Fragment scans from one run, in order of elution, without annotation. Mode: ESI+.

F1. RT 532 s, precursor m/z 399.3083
166.973|11,
177.124|11,
191.012|5,
215.925|7,
218.964|8,
221.848|4,
236.913|7,
243.902|5,
253.951|6,
254.949|7,
261.124|6,
262.913|8,
263.080|8,
263.884|7,
292.901|7,
293.861|6,
294.871|9,
303.798|11,
308.357|7,
308.903|12,
319.885|10,
325.844|9,
341.882|12,
344.054|8,
355.378|8,
359.858|7,
362.408|7,
367.185|6,
367.863|4,
368.359|7,
368.862|6,
374.904|6,
379.708|7,
385.774|9,
394.918|11,
399.306|100

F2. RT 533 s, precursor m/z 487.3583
212.065|9,
248.187|6,
250.158|6,
278.892|7,
289.183|7,
299.155|6,
300.917|7,
329.197|11,
340.866|6,
348.856|7,
359.922|5,
361.363|6,
368.888|7,
369.845|7,
372.830|6,
374.812|7,
376.175|6,
379.024|7,
386.894|7,
387.953|7,
388.846|8,
400.886|6,
401.919|7,
406.376|8,
425.820|7,
428.846|7,
434.351|6,
436.407|7,
443.229|10,
447.196|7,
455.859|8,
459.821|9,
468.070|6,
482.891|7,
485.848|9,
487.358|100

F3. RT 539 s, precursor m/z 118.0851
76.927|12,
118.084|100

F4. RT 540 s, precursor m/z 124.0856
84.959|19,
102.975|5,
115.962|4,
121.038|6,
124.085|100

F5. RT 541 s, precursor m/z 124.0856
84.958|10,
111.993|7,
112.022|10,
124.085|100

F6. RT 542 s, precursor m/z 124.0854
84.959|15,
95.061|5,
112.037|4,
124.086|100

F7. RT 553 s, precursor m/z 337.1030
96.987|6,
233.966|10,
257.915|13,
271.111|11,
271.973|10,
272.878|5,
281.188|5,
281.747|6,
294.898|10,
302.866|13,
305.893|11,
306.868|12,
310.083|12,
311.962|6,
312.104|10,
312.928|18,
322.888|15,
325.864|13,
330.920|7,
335.217|8,
337.105|100

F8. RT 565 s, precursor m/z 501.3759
148.895|6,
197.055|7,
207.068|7,
227.114|9,
241.156|6,
243.903|5,
277.175|7,
278.230|9,
283.914|5,
292.910|5,
299.902|10,
307.690|6,
317.336|5,
320.308|6,
332.325|6,
345.259|5,
350.240|6,
364.749|5,
374.746|5,
377.297|6,
408.995|5,
409.161|4,
410.267|7,
416.841|4,
422.286|6,
424.775|11,
452.022|7,
456.237|5,
460.407|4,
461.852|6,
463.814|5,
480.421|5,
486.776|11,
486.824|6,
492.332|5,
501.376|100

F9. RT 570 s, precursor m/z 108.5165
98.014|100,
99.951|59,
106.028|49

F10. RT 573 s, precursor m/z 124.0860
83.977|5,
84.957|13,
106.101|5,
115.964|4,
122.019|3,
124.085|100

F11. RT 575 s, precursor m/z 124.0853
84.959|15,
102.968|2,
124.086|100

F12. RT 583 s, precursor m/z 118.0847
76.931|6,
88.020|6,
96.993|4,
97.027|5,
98.002|7,
107.016|5,
118.085|100

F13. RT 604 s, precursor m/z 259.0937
95.084|8,
97.098|11,
103.074|11,
158.046|11,
174.897|9,
184.049|7,
189.052|17,
194.909|15,
197.949|10,
198.915|14,
204.072|12,
205.049|5,
206.100|13,
211.919|8,
214.891|7,
215.026|8,
217.049|6,
217.088|12,
220.144|10,
226.062|11,
230.891|10,
230.930|11,
234.933|18,
235.874|7,
236.938|10,
237.162|13,
237.875|7,
241.083|11,
243.062|6,
247.888|7,
248.936|19,
254.134|4,
254.949|8,
257.251|27,
259.095|100

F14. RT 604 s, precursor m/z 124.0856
84.055|4,
84.938|3,
95.084|3,
102.966|3,
120.002|6,
124.085|100

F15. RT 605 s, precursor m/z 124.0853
83.060|5,
84.954|5,
88.008|2,
97.075|2,
100.032|3,
109.034|4,
124.085|100

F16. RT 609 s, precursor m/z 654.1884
123.080|6,
151.062|5,
411.464|7,
414.827|7,
447.064|7,
480.177|5,
492.088|11,
493.151|8,
494.148|40,
495.119|6,
495.156|16,
496.151|19,
497.154|7,
506.108|6,
507.124|18,
507.820|5,
508.123|11,
508.864|6,
520.143|11,
520.254|7,
521.108|9,
522.125|6,
522.151|7,
536.809|7,
537.162|10,
546.293|6,
552.164|6,
577.115|8,
594.169|100,
595.175|27,
596.107|6,
596.173|64,
597.170|12,
599.065|7,
612.653|7,
654.188|90

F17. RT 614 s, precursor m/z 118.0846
94.939|5,
99.945|4,
104.914|4,
118.083|100

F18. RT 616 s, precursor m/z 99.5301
88.025|36,
97.009|100,
98.008|45

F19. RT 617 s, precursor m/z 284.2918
79.054|100,
88.072|80,
115.958|51,
134.947|69,
172.975|80,
196.905|57,
202.098|51,
209.188|63,
209.942|77,
225.098|77,
228.895|49,
230.892|54,
233.076|43,
237.931|97,
241.254|71,
259.901|86,
261.933|77,
262.999|89,
263.949|91,
267.140|49,
271.145|71

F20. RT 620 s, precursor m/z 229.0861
90.978|10,
116.947|14,
147.045|10,
150.066|8,
163.963|10,
170.070|11,
181.944|23,
185.892|18,
186.980|9,
188.972|9,
198.014|8,
202.905|11,
213.051|7,
224.877|19,
229.082|100

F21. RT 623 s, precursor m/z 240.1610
81.067|17,
85.096|6,
95.084|7,
124.123|10,
131.001|27,
149.012|57,
156.882|7,
163.005|9,
167.020|24,
174.894|9,
181.035|11,
202.838|7,
208.140|12,
210.918|9,
213.918|7,
214.882|9,
217.144|56,
221.071|5,
226.149|100,
227.148|9,
229.856|7,
233.940|6,
234.951|12,
235.156|10,
238.013|7,
238.241|7

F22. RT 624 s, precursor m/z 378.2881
85.099|5,
93.064|2,
95.090|6,
112.026|3,
117.059|3,
130.999|3,
138.086|2,
149.013|11,
163.145|2,
167.020|2,
205.191|3,
208.054|3,
213.041|2,
221.032|2,
223.047|6,
223.103|3,
225.051|3,
245.166|8,
265.116|3,
267.266|6,
277.946|4,
324.099|4,
334.390|3,
341.237|14,
341.304|9,
342.164|3,
342.242|5,
344.322|2,
348.280|3,
359.246|24,
359.313|3,
360.252|4,
360.311|3,
365.090|2,
368.738|4,
378.289|100

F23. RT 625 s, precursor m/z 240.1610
85.100|19,
93.067|9,
95.091|8,
96.042|5,
97.097|8,
100.989|4,
111.115|12,
112.990|8,
119.001|13,
123.120|6,
130.972|4,
130.999|56,
149.011|94,
152.999|5,
167.022|54,
169.019|4,
181.098|7,
190.039|5,
192.003|5,
206.152|7,
207.996|7,
208.139|34,
210.922|10,
213.200|7,
217.144|95,
217.877|8,
226.148|100,
227.135|7,
227.151|7,
228.866|8

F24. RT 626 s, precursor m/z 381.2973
109.107|2,
112.030|4,
124.968|2,
127.150|2,
131.004|2,
149.010|2,
167.023|4,
184.888|1,
208.060|2,
225.032|3,
240.147|3,
257.810|2,
265.270|3,
292.828|2,
296.808|2,
298.894|2,
314.883|2,
331.201|2,
341.238|2,
341.290|2,
341.350|2,
342.908|1,
356.863|3,
358.834|1,
359.247|3,
360.246|7,
363.711|3,
373.301|2,
378.791|15,
379.189|1,
379.291|11,
379.354|2,
381.293|100

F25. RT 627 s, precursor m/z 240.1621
85.100|19,
109.097|9,
127.115|11,
131.003|17,
138.134|10,
151.156|7,
155.970|9,
167.026|22,
171.035|14,
174.893|10,
175.843|5,
180.017|7,
208.131|9,
210.911|11,
217.143|46,
226.147|100,
227.168|14,
233.930|31,
233.994|5,
235.969|8

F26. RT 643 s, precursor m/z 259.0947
83.084|13,
115.962|6,
117.955|13,
126.970|13,
132.980|10,
175.204|5,
182.976|13,
194.863|6,
196.075|11,
205.046|20,
209.939|11,
213.963|9,
216.930|7,
227.072|7,
230.924|13,
233.899|10,
235.881|7,
237.871|6,
243.066|10,
243.919|14,
244.079|9,
249.926|7,
252.938|9,
253.905|14,
253.949|16,
259.092|100

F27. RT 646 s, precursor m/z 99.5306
92.950|32,
97.009|100,
98.006|40

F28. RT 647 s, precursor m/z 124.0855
84.957|3,
102.947|2,
115.958|2,
124.087|100

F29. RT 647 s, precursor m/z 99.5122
84.948|43,
87.986|44,
88.002|28,
89.000|44,
97.008|100,
98.007|52

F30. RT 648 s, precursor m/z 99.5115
76.513|27,
88.005|56,
97.012|100,
97.512|47,
97.994|33,
99.512|32

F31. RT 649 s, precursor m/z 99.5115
88.005|39,
93.586|21,
97.002|26,
97.027|19,
99.511|100

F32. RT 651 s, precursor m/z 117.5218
76.931|78,
94.943|78,
105.038|100

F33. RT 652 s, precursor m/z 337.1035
160.998|11,
207.966|6,
209.078|8,
272.895|12,
280.141|5,
293.115|6,
294.906|10,
308.906|9,
310.867|6,
311.019|6,
326.918|8,
329.929|11,
331.855|8,
335.180|7,
335.262|8,
337.106|100

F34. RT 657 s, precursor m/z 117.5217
76.932|100,
106.079|27

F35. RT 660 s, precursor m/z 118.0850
94.942|8,
118.085|100

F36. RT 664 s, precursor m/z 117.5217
94.942|100

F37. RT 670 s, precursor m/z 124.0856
83.054|3,
83.954|2,
84.961|1,
97.073|1,
111.039|1,
115.962|3,
116.977|2,
124.085|100

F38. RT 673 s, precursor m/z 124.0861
84.959|2,
115.964|1,
124.085|100

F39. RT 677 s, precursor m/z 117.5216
76.932|100,
94.942|68

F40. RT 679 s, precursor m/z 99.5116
88.025|20,
97.009|73,
97.504|30,
99.513|100

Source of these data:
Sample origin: Citrus sinensis
Acquired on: maXis 4G
Preparation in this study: Ethanol extraction of leaf, budwood and root tissue; LC-MS/MS on a Bruker maXis 4G qTOF; ethanol blanks run on plates.
This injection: genotype: rootstock Swingle; extract: ethanol; strain: Valencia scion; material: Roots; disease rating: 3; setting: orchard grove
Study: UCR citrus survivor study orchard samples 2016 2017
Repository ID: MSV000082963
